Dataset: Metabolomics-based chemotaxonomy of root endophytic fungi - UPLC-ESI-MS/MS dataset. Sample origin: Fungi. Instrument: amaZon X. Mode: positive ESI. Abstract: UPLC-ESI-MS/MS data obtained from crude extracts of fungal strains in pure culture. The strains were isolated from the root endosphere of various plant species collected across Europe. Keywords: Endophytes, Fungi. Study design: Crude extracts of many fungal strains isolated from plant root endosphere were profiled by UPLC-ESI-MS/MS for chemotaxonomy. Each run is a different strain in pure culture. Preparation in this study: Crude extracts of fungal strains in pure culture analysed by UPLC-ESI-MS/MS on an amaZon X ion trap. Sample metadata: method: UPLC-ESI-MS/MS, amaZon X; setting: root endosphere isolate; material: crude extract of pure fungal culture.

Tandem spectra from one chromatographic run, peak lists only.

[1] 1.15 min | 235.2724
207.081 999
191.091 635
217.092 545
175.036 501
192.991 377
220.099 257
218.098 186
207.973 178
165.000 176
189.977 170
161.990 159
193.170 147
173.030 143
175.968 139
157.908 116
203.072 102
192.079 100
216.084 90

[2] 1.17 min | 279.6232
180.027 999
219.024 187
153.044 114
145.064 90
263.135 77
205.057 75
261.022 68
220.030 64
148.032 59
181.990 56
154.028 53
252.142 52
169.044 47
201.020 46
245.145 44
189.084 41
248.111 37
138.116 36

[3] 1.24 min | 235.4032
207.063 999
220.031 886
175.108 805
191.126 798
189.968 513
217.081 511
193.011 258
131.029 250
218.033 241
133.099 236
203.209 191
121.100 190
177.112 179
165.007 176
205.022 168
199.038 158
189.106 152
213.084 140

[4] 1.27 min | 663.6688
607.302 999
551.269 629
608.293 424
552.201 220
495.301 190
496.216 76
609.257 55
553.208 43
551.596 38
551.867 26
602.206 25
646.069 23
647.190 21
591.178 20

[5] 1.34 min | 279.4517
180.056 999
218.973 186
261.089 159
263.089 83
182.080 79
263.965 62
252.159 61
200.992 61
250.009 58
229.960 55
248.129 52
202.011 52
123.013 49
177.184 49
163.103 46
205.174 43
230.981 42
152.084 42

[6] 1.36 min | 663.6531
607.279 999
551.254 626
608.295 520
552.290 322
495.289 138
553.263 78
496.262 71
549.244 58
609.209 56
607.475 52
607.785 40
646.168 39
641.450 30
616.017 27
603.195 26
449.118 26
643.754 25
379.989 22

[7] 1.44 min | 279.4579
180.056 999
219.038 201
182.007 108
260.867 72
220.062 66
263.199 65
153.117 59
262.102 58
150.115 48
260.058 47
173.112 47
148.924 45
119.982 45
245.204 45
200.954 44
252.150 44
145.162 40
222.140 39

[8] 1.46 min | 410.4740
283.151 999
190.034 754
162.074 325
289.060 298
284.202 235
134.109 94
191.040 63
379.144 46
334.072 44
365.982 43
392.344 42
391.171 41
288.352 40
393.282 37
389.018 37
157.082 35
312.162 33
364.953 29

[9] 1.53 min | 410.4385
283.133 999
190.073 648
162.088 307
284.143 193
289.052 155
290.101 107
366.165 100
288.775 87
134.119 57
191.081 52
289.169 48
173.071 45
388.188 45
285.152 40
387.844 40
299.089 33
163.106 29
269.073 29

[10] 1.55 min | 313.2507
257.191 999
238.995 583
253.139 536
253.892 428
109.138 407
295.153 375
226.113 209
153.991 189
239.198 176
172.209 175
249.053 175
294.086 174
251.962 171
295.777 164
296.888 147
266.865 147
171.178 145
297.083 143

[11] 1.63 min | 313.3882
257.167 999
123.095 802
296.114 630
109.094 614
253.053 584
297.254 579
280.986 537
253.882 533
277.108 440
251.871 381
172.183 350
248.965 334
195.053 307
284.334 304
235.900 294
295.011 267
296.975 256
232.090 253

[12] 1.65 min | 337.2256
205.077 999
267.041 782
189.006 770
143.045 282
249.069 265
292.012 231
231.027 207
206.044 186
221.038 173
268.011 153
234.003 124
190.074 103
250.108 87
320.176 75
292.985 73
303.329 60
144.041 55
202.986 54
